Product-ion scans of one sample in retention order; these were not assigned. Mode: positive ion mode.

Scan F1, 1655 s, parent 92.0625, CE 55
88.277=100%
63.934=98%
59.795=90%
71.008=84%

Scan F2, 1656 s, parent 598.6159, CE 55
210.028=100%
185.370=87%
345.543=86%
151.398=83%
92.998=78%
59.275=77%
53.470=69%
63.802=62%

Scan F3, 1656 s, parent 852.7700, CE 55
480.084=100%
166.172=95%
702.552=94%
142.857=83%
236.274=79%

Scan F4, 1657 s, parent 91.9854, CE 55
79.358=100%
57.803=90%
85.287=86%
60.152=79%
64.858=76%

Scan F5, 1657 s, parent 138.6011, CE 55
107.653=100%
91.608=82%
110.762=78%
88.152=77%
57.513=68%

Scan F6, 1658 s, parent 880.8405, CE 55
67.908=100%
624.996=79%
461.240=79%
108.891=74%
362.051=74%
87.060=68%
111.056=64%

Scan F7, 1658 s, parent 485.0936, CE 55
177.866=100%
177.403=97%
121.201=93%
230.356=91%
351.710=91%
73.146=87%
55.014=85%
200.644=84%
67.111=81%
81.860=80%
64.311=80%
68.340=79%

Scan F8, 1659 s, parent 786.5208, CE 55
153.324=100%
293.256=96%
353.849=82%
148.527=82%
186.253=79%
63.515=78%
210.605=77%
68.643=73%
153.416=71%
132.216=70%
89.662=69%
55.819=68%
56.395=66%

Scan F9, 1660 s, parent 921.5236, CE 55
758.112=100%
249.053=98%
298.175=96%
213.079=93%
822.650=91%
349.031=83%
385.463=78%
100.985=73%

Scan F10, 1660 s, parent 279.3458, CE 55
196.202=100%
107.289=94%
56.660=91%
100.481=91%
119.990=91%
70.212=85%
54.827=85%

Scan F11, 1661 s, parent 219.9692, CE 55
217.532=100%
205.810=94%
115.184=89%
111.917=79%
141.176=79%
53.360=79%
149.590=78%
78.840=77%
50.125=64%

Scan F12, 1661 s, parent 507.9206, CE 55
225.797=100%
407.327=99%
187.102=97%
93.084=93%
297.938=93%

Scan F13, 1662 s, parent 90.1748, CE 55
69.395=100%
85.629=99%
56.933=96%
84.923=90%
83.579=86%
73.451=76%

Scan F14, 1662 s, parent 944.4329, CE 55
731.294=100%
269.398=97%
75.378=94%
175.610=93%
139.735=91%
322.902=89%
91.351=89%
89.125=88%
75.373=87%
75.246=82%
93.425=74%

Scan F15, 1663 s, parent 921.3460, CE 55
750.129=100%
86.007=89%
224.826=88%
248.740=86%

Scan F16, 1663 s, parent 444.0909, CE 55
124.358=100%
52.414=85%
77.144=77%
82.582=73%
104.178=71%
56.767=70%
74.642=70%
75.638=68%
50.160=67%
58.090=66%
51.771=61%

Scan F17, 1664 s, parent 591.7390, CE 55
102.073=100%
395.946=92%
265.844=84%
213.009=75%

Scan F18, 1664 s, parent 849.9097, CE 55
199.270=100%
156.594=99%
99.255=87%
336.784=83%
170.993=83%
181.611=82%
124.826=82%
131.503=82%
77.618=79%
71.468=69%

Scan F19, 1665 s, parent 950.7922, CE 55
77.747=100%
96.548=99%
258.639=94%
71.558=89%

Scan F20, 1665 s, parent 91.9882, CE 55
85.923=100%
50.045=91%
79.872=89%
80.987=88%
83.020=86%
55.033=83%
70.904=77%
63.940=75%
76.007=75%
58.967=74%
51.919=72%
51.067=71%
56.978=70%
71.089=70%
74.108=69%

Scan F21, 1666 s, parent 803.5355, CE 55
629.388=100%
93.623=94%
132.729=91%
94.424=90%
402.273=89%
140.406=88%
110.449=81%

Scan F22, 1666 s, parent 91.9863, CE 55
82.979=100%
70.293=96%
61.295=90%
55.512=87%
60.278=86%
69.186=84%

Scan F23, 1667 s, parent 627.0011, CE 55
167.479=100%
60.818=82%
371.105=77%
54.439=75%
61.245=71%
60.577=68%

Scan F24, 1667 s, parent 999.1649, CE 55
892.704=100%
170.984=85%
359.750=85%
352.866=81%
122.892=76%

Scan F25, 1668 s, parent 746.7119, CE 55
503.966=100%
619.573=97%
538.078=97%
594.375=80%
192.056=74%

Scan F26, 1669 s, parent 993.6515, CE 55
747.632=100%
710.550=89%
234.911=81%
385.270=75%

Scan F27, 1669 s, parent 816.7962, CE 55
546.307=100%
215.537=93%
131.517=91%
68.970=78%
57.370=77%

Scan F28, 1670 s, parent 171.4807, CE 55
65.724=100%
132.900=96%
72.402=87%
65.933=87%
57.154=86%
56.438=82%
58.052=78%
52.808=77%
54.478=77%
51.587=73%

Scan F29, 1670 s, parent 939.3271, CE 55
557.336=100%
137.067=91%
330.722=89%
66.929=81%
84.922=77%

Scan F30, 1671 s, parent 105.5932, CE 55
63.621=100%
63.778=93%

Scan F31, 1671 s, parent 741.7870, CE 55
149.390=100%
128.733=91%
156.869=82%
71.614=78%
79.696=78%
84.093=77%
116.718=75%
82.301=72%

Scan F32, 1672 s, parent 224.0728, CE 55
142.852=100%
131.044=94%
66.913=93%
171.000=93%

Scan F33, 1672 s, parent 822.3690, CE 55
397.249=100%
126.914=99%
712.898=95%
606.863=94%
736.579=89%
213.908=77%

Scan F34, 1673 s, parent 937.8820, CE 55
542.857=100%
878.778=97%
554.001=87%
619.662=86%
828.369=85%
410.336=81%

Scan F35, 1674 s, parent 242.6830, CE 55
166.094=100%
148.114=82%
75.172=80%
92.287=76%
54.799=75%

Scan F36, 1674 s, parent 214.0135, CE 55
141.368=100%
75.486=84%
108.400=83%
85.176=83%
82.232=80%
195.689=78%
175.198=70%
62.523=68%
56.968=65%

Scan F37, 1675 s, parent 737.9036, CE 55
715.515=100%
355.683=84%
249.045=84%
722.343=83%
291.696=81%
91.986=77%

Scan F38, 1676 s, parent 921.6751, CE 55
643.479=100%
432.121=96%
754.117=92%
301.858=82%

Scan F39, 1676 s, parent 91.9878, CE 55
82.549=100%
63.010=94%
55.431=91%
53.431=90%

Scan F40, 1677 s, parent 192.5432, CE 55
67.811=100%
80.396=90%
62.759=89%
88.458=88%
55.516=85%

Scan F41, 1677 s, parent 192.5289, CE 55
58.102=100%
118.983=93%

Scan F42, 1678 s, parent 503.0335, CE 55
82.104=100%
194.235=86%
83.897=84%
71.960=81%
50.062=60%

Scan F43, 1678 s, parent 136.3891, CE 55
64.157=100%
89.432=88%
52.529=87%
81.107=86%

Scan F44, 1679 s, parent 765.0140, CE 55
571.323=100%
670.070=96%
750.231=93%
605.269=89%
333.115=87%
88.915=71%
61.090=65%

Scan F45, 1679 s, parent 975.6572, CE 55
439.722=100%
534.910=97%
730.789=96%
140.892=94%
93.962=85%
118.838=83%
122.128=75%

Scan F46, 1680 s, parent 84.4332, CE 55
72.464=100%
64.958=99%
53.142=97%
57.257=95%
67.131=83%
50.532=80%

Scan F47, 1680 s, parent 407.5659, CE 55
139.421=100%
75.149=97%
196.758=87%
87.778=85%
173.780=83%
72.877=78%
92.465=77%
109.389=75%
54.017=69%

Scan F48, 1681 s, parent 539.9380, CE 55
395.353=100%
178.783=83%
485.455=82%
128.911=82%

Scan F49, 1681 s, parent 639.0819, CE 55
521.084=100%
463.220=84%
248.771=79%
58.052=66%

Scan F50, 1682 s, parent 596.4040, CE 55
109.857=100%
380.863=100%
184.168=97%
272.938=88%

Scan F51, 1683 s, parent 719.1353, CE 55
311.099=100%
153.937=93%
397.300=92%
109.921=89%
126.844=81%
60.058=71%

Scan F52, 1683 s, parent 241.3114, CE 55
132.499=100%
96.006=96%
67.867=91%
60.260=83%
60.054=80%
54.540=75%
56.084=74%

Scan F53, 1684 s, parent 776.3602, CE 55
286.539=100%
607.389=98%
186.457=97%
97.053=92%
120.806=91%
554.683=90%
161.780=81%
66.665=80%
153.581=77%
54.152=62%

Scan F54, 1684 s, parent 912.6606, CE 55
617.068=100%
582.391=98%
868.704=95%
212.836=94%
337.900=93%
272.097=89%
71.034=89%
139.031=83%

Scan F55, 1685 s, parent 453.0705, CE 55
199.286=100%
114.253=99%
348.637=92%
190.977=92%
108.197=89%
69.378=88%
135.118=87%
75.626=87%
136.652=83%
52.528=78%
58.184=74%

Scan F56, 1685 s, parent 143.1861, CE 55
91.715=100%
67.327=76%
56.802=75%
70.072=73%
50.758=66%

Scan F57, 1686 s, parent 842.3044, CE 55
93.607=100%
74.911=98%
94.174=96%
130.346=96%
322.170=93%
106.641=87%

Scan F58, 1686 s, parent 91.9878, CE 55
83.835=100%
51.923=94%
52.809=85%

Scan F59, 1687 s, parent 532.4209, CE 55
471.595=100%
337.152=94%
274.562=93%
101.853=89%
51.887=73%
52.489=71%

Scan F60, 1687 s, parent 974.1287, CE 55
868.567=100%
364.898=85%
178.166=82%
79.943=72%
153.097=72%

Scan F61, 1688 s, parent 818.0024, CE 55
69.243=100%
98.733=98%
93.326=96%
70.214=94%
82.825=94%
120.485=90%
168.883=90%
71.459=89%

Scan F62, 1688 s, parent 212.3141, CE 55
72.115=100%
57.048=96%
175.434=90%
90.635=83%
59.748=83%
59.242=69%

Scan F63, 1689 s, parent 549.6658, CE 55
527.857=100%
87.785=96%
134.478=95%
96.438=94%
66.229=93%
74.449=92%
59.735=89%
67.975=89%
274.518=88%
252.786=83%
64.217=80%
54.843=76%
66.603=74%
55.795=72%

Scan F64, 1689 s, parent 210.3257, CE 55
82.334=100%
91.995=96%
145.651=90%
108.065=86%
90.681=74%
80.139=73%
56.433=70%

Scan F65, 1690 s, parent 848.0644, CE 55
747.042=100%
404.193=94%
86.886=92%
207.987=83%
69.003=81%
84.941=75%

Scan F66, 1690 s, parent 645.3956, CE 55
116.930=100%
279.722=96%
634.287=94%
281.896=92%
258.137=88%
175.884=86%
196.774=83%
238.295=83%

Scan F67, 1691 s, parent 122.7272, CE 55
86.458=100%
74.560=85%
83.785=81%

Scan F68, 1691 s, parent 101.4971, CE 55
55.962=100%
50.145=88%
53.806=84%
51.904=76%
54.145=73%

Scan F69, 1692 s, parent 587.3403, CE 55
486.361=100%
150.463=96%
301.117=91%
200.692=91%
315.868=88%
71.568=85%
137.404=84%
198.532=82%
79.731=79%
145.759=79%
112.246=78%

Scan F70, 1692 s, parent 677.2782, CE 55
149.767=100%
333.165=83%
93.145=80%
125.027=80%
56.547=73%

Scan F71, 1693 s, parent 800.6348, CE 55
372.150=100%
148.427=95%
154.274=90%
65.617=86%
107.488=83%
73.200=78%

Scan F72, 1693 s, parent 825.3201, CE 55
440.066=100%
500.065=99%
575.800=92%
633.964=91%
324.094=89%
305.939=82%
86.056=81%

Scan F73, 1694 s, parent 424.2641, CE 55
354.958=100%
72.207=98%
66.220=97%
77.653=87%
63.991=86%
182.226=85%

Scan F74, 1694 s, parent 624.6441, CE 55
500.626=100%
440.597=85%
511.269=84%
92.478=80%
218.172=78%
454.625=76%
58.682=76%
104.719=72%
70.900=71%
146.466=70%
80.298=65%
54.188=60%

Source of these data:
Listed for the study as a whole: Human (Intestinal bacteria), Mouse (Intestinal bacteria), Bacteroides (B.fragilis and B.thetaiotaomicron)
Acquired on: Thermo Q-Exactive HF
Study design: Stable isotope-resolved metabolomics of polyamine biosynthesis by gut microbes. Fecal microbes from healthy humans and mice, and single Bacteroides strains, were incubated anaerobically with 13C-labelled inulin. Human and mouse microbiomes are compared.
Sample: material: culture medium supernatant; method: Fmoc-derivatization-LC-HRMS; treatment: 13C-labelled inulin tracer; time: 24 h
Title: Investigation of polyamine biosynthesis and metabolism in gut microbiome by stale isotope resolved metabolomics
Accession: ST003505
